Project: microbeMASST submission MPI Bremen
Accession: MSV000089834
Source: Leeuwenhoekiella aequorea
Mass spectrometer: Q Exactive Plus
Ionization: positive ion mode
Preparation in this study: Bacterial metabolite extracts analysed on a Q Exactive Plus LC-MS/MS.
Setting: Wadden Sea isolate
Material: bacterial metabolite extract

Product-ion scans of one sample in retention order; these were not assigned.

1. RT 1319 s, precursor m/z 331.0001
98.9841   100%, 100.9884   2%, 174.9914   4%, 176.9884   10%

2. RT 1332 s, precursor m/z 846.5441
104.0705   100%, 184.0726   31%, 261.2203   9%, 289.2145   53%, 307.2257   22%, 342.1467   8%, 345.2400   21%, 363.2488   5%, 627.4941   9%, 645.5019   11%

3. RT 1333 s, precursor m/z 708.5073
57.0698   2%, 89.0592   2%, 133.0849   1%, 362.1913   1%, 439.2010   12%, 495.2639   100%, 551.3264   95%, 607.3885   44%, 663.4500   12%

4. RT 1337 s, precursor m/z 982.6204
165.9074   2%, 529.2402   2%, 544.2294   3%, 557.2357   8%, 585.2272   12%, 589.2579   2%, 617.2574   100%, 738.3726   2%, 863.5240   2%, 895.5538   24%

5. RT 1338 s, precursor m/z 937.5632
529.2437   5%, 544.2293   9%, 557.2380   11%, 585.2315   14%, 589.2615   8%, 601.2274   3%, 602.2316   4%, 617.2573   100%, 880.5223   2%, 895.5526   19%

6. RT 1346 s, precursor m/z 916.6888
383.1401   1%, 439.2014   12%, 495.2637   100%, 551.3265   68%, 607.3883   22%, 663.4501   3%

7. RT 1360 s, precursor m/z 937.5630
529.2433   8%, 544.2289   7%, 557.2371   12%, 585.2314   14%, 589.2633   9%, 601.2265   4%, 602.2352   5%, 617.2574   100%, 863.5220   3%, 895.5532   15%

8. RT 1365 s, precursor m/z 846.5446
81.0698   4%, 104.0705   100%, 184.0725   85%, 261.2199   5%, 289.2153   46%, 307.2254   22%, 339.2882   4%, 345.2402   20%, 363.2537   4%, 627.4922   13%

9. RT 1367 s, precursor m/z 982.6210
72.9825   2%, 475.3191   2%, 544.2258   6%, 557.2365   4%, 585.2325   12%, 589.2654   4%, 616.2484   2%, 617.2574   100%, 895.5552   23%

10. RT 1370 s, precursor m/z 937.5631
529.2441   6%, 544.2302   9%, 557.2371   13%, 585.2316   14%, 589.2632   9%, 601.2267   3%, 602.2328   4%, 616.2508   2%, 617.2576   100%, 895.5532   16%

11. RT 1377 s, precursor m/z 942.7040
216.8707   1%, 353.7922   1%, 439.2019   14%, 480.7158   1%, 490.4920   1%, 495.2638   100%, 551.2406   2%, 551.3262   70%, 607.3873   23%, 663.4406   2%

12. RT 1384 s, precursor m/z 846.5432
74.0967   4%, 104.0705   80%, 165.1280   4%, 184.0725   100%, 289.2150   35%, 307.2254   18%, 327.2326   5%, 345.2404   15%, 627.4917   12%, 645.5100   5%

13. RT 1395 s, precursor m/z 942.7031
86.0761   3%, 357.1936   3%, 439.2011   13%, 495.2638   100%, 551.3270   69%, 607.3864   23%, 651.7606   3%, 663.4495   3%, 685.2332   3%, 687.9426   3%

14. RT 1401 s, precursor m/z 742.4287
69.0703   5%, 81.0698   5%, 95.0855   7%, 109.1010   5%, 184.0725   100%, 339.2892   17%, 442.7638   5%, 562.4069   25%, 601.5145   9%, 642.3645   9%

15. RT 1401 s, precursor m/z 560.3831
57.0704   3%, 67.9303   2%, 74.0966   2%, 89.0600   2%, 133.0857   2%, 347.1393   14%, 403.2014   100%, 429.5132   2%, 459.2634   49%, 515.3253   11%

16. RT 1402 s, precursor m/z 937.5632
529.2441   7%, 544.2300   8%, 557.2380   11%, 585.2322   14%, 589.2619   8%, 601.2253   5%, 602.2330   4%, 617.2578   100%, 863.5258   3%, 895.5523   14%

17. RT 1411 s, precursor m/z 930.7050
439.2017   11%, 495.2639   100%, 545.0692   2%, 546.2850   1%, 551.3258   75%, 607.3895   21%, 663.4508   2%, 693.7279   1%, 726.2326   1%, 782.7744   2%

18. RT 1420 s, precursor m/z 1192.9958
115.0863   100%, 116.0705   3%, 239.1415   3%, 347.3048   12%, 365.3146   62%, 366.2982   18%, 383.3252   33%, 426.9896   3%, 641.5436   36%, 739.9973   3%

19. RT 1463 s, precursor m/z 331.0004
98.9841   100%, 100.9884   2%, 116.9947   1%, 174.9915   5%, 176.9883   10%

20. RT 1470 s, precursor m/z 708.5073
57.0702   1%, 156.0313   2%, 289.2148   2%, 362.1915   2%, 439.2021   11%, 495.2641   98%, 551.3265   100%, 607.3885   55%, 663.4512   17%

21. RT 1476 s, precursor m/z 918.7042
439.2023   12%, 495.2638   100%, 551.3261   67%, 602.7856   1%, 607.3865   24%, 663.4488   2%

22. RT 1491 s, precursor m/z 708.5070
57.0699   2%, 156.0311   1%, 439.2015   11%, 495.2642   100%, 551.3265   100%, 607.3886   55%, 663.4505   16%

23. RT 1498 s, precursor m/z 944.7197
383.1380   1%, 439.2018   13%, 495.2639   100%, 551.3265   70%, 607.3884   23%, 663.4510   3%

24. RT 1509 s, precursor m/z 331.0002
98.9842   100%, 100.9884   1%, 174.9917   5%, 176.9886   10%

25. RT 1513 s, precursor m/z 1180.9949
115.0864   100%, 250.2521   9%, 332.2233   32%, 333.2282   12%, 347.3029   15%, 365.3143   54%, 366.2990   13%, 383.3238   36%, 401.3337   4%, 641.5438   37%

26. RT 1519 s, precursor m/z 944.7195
71.9537   1%, 75.9872   2%, 192.2107   1%, 220.8300   1%, 439.2003   9%, 495.2641   100%, 551.3270   56%, 607.3898   16%, 663.4450   2%, 807.8121   2%

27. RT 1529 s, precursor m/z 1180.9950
115.0863   100%, 159.0758   4%, 250.2525   13%, 332.2236   53%, 333.2267   15%, 347.3031   11%, 365.3149   59%, 366.2975   18%, 383.3260   33%, 641.5448   29%

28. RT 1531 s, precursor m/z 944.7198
439.2016   11%, 495.2638   100%, 551.3264   69%, 607.3879   22%, 663.4486   4%

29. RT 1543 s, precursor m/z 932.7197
218.1449   2%, 242.9385   2%, 439.2027   16%, 495.2638   100%, 541.6154   2%, 551.3268   76%, 557.2098   2%, 607.3880   24%, 663.4424   2%

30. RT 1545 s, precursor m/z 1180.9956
115.0864   100%, 116.0707   4%, 250.2522   15%, 332.2236   54%, 333.2263   14%, 347.3031   15%, 365.3150   61%, 366.2988   15%, 383.3252   31%, 641.5434   39%

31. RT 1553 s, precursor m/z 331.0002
98.9841   100%, 100.9884   3%, 174.9916   4%, 176.9884   10%

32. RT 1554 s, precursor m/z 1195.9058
124.0063   5%, 250.2517   38%, 251.2555   2%, 318.2060   2%, 332.2238   100%, 333.2263   9%, 334.2413   23%, 352.2498   33%, 556.4353   7%, 574.4459   9%

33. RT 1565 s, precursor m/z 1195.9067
124.0060   5%, 150.0216   4%, 250.2516   40%, 318.2090   5%, 332.2236   100%, 333.2262   5%, 334.2399   34%, 352.2495   34%, 556.4368   9%, 574.4453   10%

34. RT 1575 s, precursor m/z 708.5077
57.0700   1%, 439.2004   11%, 495.2640   100%, 551.3264   98%, 607.3884   51%, 663.4510   12%

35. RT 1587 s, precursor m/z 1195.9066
124.0060   6%, 150.0217   3%, 250.2520   33%, 318.2073   4%, 332.2239   100%, 334.2397   33%, 352.2500   34%, 556.4359   8%, 568.4366   3%, 574.4479   8%

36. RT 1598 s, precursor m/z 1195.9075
124.0057   7%, 150.0212   3%, 250.2519   36%, 318.2077   5%, 332.2238   100%, 334.2393   33%, 352.2499   36%, 556.4379   8%, 568.4333   2%, 574.4479   10%

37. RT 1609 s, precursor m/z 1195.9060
124.0057   7%, 250.2517   41%, 254.2473   3%, 318.2086   4%, 332.2236   100%, 334.2391   34%, 352.2497   42%, 556.4375   9%, 574.4479   11%, 586.4446   3%

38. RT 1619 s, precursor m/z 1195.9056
124.0059   5%, 150.0215   4%, 250.2517   37%, 318.2085   5%, 332.2237   100%, 334.2395   35%, 352.2498   38%, 556.4382   8%, 568.4377   2%, 574.4470   9%
